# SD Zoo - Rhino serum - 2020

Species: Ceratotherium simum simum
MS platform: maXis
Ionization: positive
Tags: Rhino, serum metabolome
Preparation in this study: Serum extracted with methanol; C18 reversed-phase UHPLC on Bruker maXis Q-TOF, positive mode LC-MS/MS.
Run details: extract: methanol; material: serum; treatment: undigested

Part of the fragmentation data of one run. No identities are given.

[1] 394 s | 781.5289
over 50%	781.5288
up to 4%	137.0593,211.0930

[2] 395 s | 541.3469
over 50%	541.3448
4 to 15%	89.0590,538.3356
up to 4%	103.0770,133.0882,139.0751,181.0843,538.8368

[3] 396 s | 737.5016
over 50%	737.5040
up to 4%	101.0966,165.0906

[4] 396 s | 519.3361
over 50%	519.3320
4 to 15%	89.0598,516.3284
up to 4%	133.0843,279.1091,377.1345,516.8220

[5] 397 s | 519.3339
over 50%	519.3312
4 to 15%	89.0606
up to 4%	87.0476,179.0177,179.0638,516.3230,516.8199,517.3233

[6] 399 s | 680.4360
over 50%	680.4357
4 to 15%	133.0852
up to 4%	101.0963,193.0804,548.9802

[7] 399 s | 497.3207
over 50%	497.3205
4 to 15%	89.0595,123.0425,123.0805,133.0846,147.1015,191.1036,211.0933,237.1117,309.1626,494.2772,494.3152,494.8189,495.3096

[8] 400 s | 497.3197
over 50%	497.3181
4 to 15%	89.0611,101.0964,123.0419,125.0590,164.9198,177.0867,181.0852,237.1104,251.1279,295.1526,309.1510,311.1500,409.1367,494.3137,495.2737

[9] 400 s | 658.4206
over 50%	658.4193
up to 4%	89.0603,123.0415,124.0463,129.0578,139.0785,145.1226,159.1366,177.0853,195.0988,237.1075,267.1184

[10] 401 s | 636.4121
over 50%	636.4065
4 to 15%	89.0586,133.0873,633.3865,634.3679
up to 4%	134.0898,145.1209,295.1154,367.1709

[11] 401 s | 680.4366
over 50%	680.4302
4 to 15%	421.2328
up to 4%	89.0602,159.1303,209.0764,251.1228,285.0631,341.1559,349.2035,365.1580,677.4203

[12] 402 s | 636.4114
over 50%	636.4056
4 to 15%	633.3812
up to 4%	89.0608,133.0849,277.1412,409.2148,634.3799

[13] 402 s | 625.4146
over 50%	622.0279
15 to 50%	623.0325
4 to 15%	477.9898,540.0060,558.0154
up to 4%	393.9692,455.9856,475.9928,541.0089

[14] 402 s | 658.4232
over 50%	658.4181
up to 4%	151.0716,165.0510,179.0675,267.1259,283.1186,295.1530,656.6549

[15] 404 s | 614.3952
over 50%	614.3914
up to 4%	89.0585,101.0965,133.0871,163.0748,251.1218,253.1043,311.1449,611.3809,611.8797

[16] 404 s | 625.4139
over 50%	622.0284
15 to 50%	623.0317
4 to 15%	540.0055
up to 4%	393.9696,413.9789,455.9856,475.9938,477.9882,541.0111,558.0180

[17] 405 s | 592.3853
over 50%	592.3787
4 to 15%	133.0853
up to 4%	89.0583,101.0973,123.0802,145.1222,177.1134,193.0908,315.1906,323.1500,589.3822

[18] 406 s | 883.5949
over 50%	883.6001
4 to 15%	237.1107

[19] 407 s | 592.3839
over 50%	592.3792
4 to 15%	89.0610,133.0850
up to 4%	87.0468,101.0931,103.0774,145.1238,589.3743

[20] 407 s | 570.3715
over 50%	570.3636
4 to 15%	89.0586
up to 4%	123.0426,133.0852,145.1233,179.0659,223.0923,269.0935,277.1361,567.3599,568.3533

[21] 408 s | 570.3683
over 50%	570.3666
up to 4%	89.0615,123.0417,133.0847,137.0568,159.1391,177.1102,179.0689,223.0930,237.1144,251.1285,279.1140,441.2139,567.8481

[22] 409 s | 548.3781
over 50%	89.0600,159.1385
15 to 50%	105.0692,165.1308,227.0902,371.1667

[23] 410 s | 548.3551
over 50%	548.3543
4 to 15%	89.0603,133.0847,545.8438,546.3585
up to 4%	103.0745,141.0606,147.1005,293.1107,346.0878,371.1690

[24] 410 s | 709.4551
over 50%	709.4543
4 to 15%	295.1518
up to 4%	89.0604,181.0828,409.1885

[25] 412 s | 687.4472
over 50%	687.4390
4 to 15%	133.0878
up to 4%	89.0605,134.0916,145.1224,197.0774,237.1058,269.1388,295.1532,684.4348

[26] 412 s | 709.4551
over 50%	709.4517
4 to 15%	89.0583
up to 4%	263.1292,267.1276,483.2831,707.4534

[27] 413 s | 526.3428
over 50%	526.3406
4 to 15%	133.0834
up to 4%	89.0636,123.0431,191.1307,211.0954,319.1290,523.3397

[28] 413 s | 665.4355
over 50%	665.4324
4 to 15%	89.0604,133.0884
up to 4%	103.0761,147.1024,181.0862,293.1744,663.3247

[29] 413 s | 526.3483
over 50%	526.3435
4 to 15%	251.1328
up to 4%	89.0600,193.0852,221.1199,295.1513,311.1477,524.3365

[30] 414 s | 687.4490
over 50%	687.4448
4 to 15%	133.0852
up to 4%	147.1023,159.1340,165.0985,237.1165,253.1069,684.4503
